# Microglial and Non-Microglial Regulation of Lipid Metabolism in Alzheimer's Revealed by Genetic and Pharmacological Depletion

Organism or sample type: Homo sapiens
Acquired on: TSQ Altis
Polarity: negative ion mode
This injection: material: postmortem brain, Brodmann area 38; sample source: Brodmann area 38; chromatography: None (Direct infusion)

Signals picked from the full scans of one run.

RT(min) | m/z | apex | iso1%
0.82 | 761.3 | 9.5e4 | -
0.82 | 661.4 | 7.8e4 | -
0.82 | 830.3 | 7.5e4 | -
0.82 | 696.0 | 7.3e4 | -
0.82 | 878.0 | 6.6e4 | -
0.82 | 965.2 | 5.9e4 | -
0.82 | 969.3 | 5.2e4 | -
0.82 | 957.8 | 5.0e4 | -
0.82 | 951.3 | 4.4e4 | -
0.82 | 937.6 | 3.9e4 | -
0.83 | 944.4 | 6.9e4 | -
0.83 | 881.4 | 6.9e4 | -
0.83 | 829.6 | 6.7e4 | -
0.83 | 616.2 | 6.7e4 | -
0.83 | 663.7 | 6.5e4 | -
0.83 | 657.6 | 5.6e4 | -
0.83 | 996.7 | 5.5e4 | -
0.83 | 919.4 | 4.9e4 | -
0.83 | 956.5 | 4.8e4 | -
0.83 | 974.9 | 4.5e4 | -
0.83 | 962.6 | 4.2e4 | -
0.83 | 987.9 | 4.1e4 | -
0.83 | 986.3 | 4.0e4 | -
0.84 | 742.5 | 2.1e5 | -
0.84 | 839.6 | 1.8e5 | -
0.84 | 649.9 | 7.5e4 | -
0.84 | 880.2 | 6.3e4 | -
0.84 | 921.7 | 6.1e4 | -
0.84 | 911.5 | 5.5e4 | -
0.84 | 935.0 | 5.5e4 | -
0.84 | 904.1 | 5.5e4 | -
0.84 | 975.7 | 5.1e4 | -
0.84 | 946.5 | 4.9e4 | 66
0.84 | 941.2 | 4.4e4 | -
0.86 | 767.6 | 8.1e5 | 50
0.86 | 626.3 | 9.1e4 | -
0.86 | 756.9 | 8.6e4 | -
0.86 | 669.0 | 8.2e4 | -
0.86 | 876.2 | 7.3e4 | -
0.86 | 666.8 | 6.8e4 | -
0.86 | 932.1 | 6.0e4 | -
0.86 | 993.5 | 4.7e4 | -
0.86 | 977.2 | 4.4e4 | -
0.86 | 984.5 | 3.7e4 | -
0.87 | 750.6 | 1.6e6 | -
0.87 | 749.6 | 3.1e5 | -
0.87 | 722.5 | 2.4e5 | -
0.87 | 887.6 | 1.6e5 | -
0.87 | 737.6 | 1.6e5 | -
0.87 | 619.1 | 9.1e4 | -
0.87 | 644.1 | 9.0e4 | -
0.87 | 830.6 | 8.6e4 | 81
0.87 | 657.2 | 7.6e4 | -
0.87 | 672.0 | 7.4e4 | -
0.87 | 607.1 | 6.9e4 | -
0.87 | 912.5 | 6.7e4 | -
0.87 | 612.5 | 6.1e4 | -
0.87 | 996.4 | 5.4e4 | -
0.87 | 991.7 | 3.8e4 | -
0.88 | 727.5 | 1.8e5 | -
0.88 | 743.5 | 1.2e5 | -
0.88 | 714.6 | 1.1e5 | -
0.88 | 635.3 | 7.7e4 | -
0.88 | 616.6 | 6.5e4 | -
0.88 | 654.1 | 5.7e4 | -
0.88 | 640.8 | 5.7e4 | -
0.88 | 707.6 | 5.2e4 | -
0.88 | 974.5 | 4.9e4 | -
0.88 | 952.5 | 4.8e4 | -
0.88 | 948.6 | 4.4e4 | -
0.90 | 770.6 | 1.5e5 | -
0.90 | 825.6 | 1.5e5 | -
0.90 | 711.4 | 1.0e5 | -
0.90 | 845.8 | 8.9e4 | -
0.90 | 614.2 | 8.3e4 | -
0.90 | 945.6 | 7.6e4 | -
0.90 | 857.1 | 7.3e4 | -
0.90 | 697.1 | 6.7e4 | -
0.90 | 646.9 | 6.5e4 | -
0.90 | 654.4 | 6.2e4 | -
0.90 | 706.9 | 6.1e4 | -
0.90 | 664.8 | 5.9e4 | -
0.90 | 968.8 | 5.4e4 | -
0.90 | 894.2 | 5.4e4 | -
0.90 | 993.1 | 4.4e4 | -
0.91 | 883.6 | 1.5e5 | -
0.91 | 717.4 | 1.2e5 | -
0.91 | 741.6 | 8.5e4 | -
0.91 | 902.6 | 7.2e4 | -
0.91 | 677.0 | 7.0e4 | -
0.91 | 759.2 | 6.6e4 | -
0.91 | 901.6 | 5.8e4 | -
0.91 | 933.1 | 5.4e4 | -
0.91 | 831.1 | 5.1e4 | -
0.91 | 953.7 | 4.9e4 | -
0.91 | 983.8 | 4.1e4 | -
0.91 | 973.3 | 3.7e4 | -
0.92 | 751.6 | 6.9e5 | 47
0.92 | 738.5 | 2.4e5 | -
0.92 | 665.5 | 1.5e5 | -
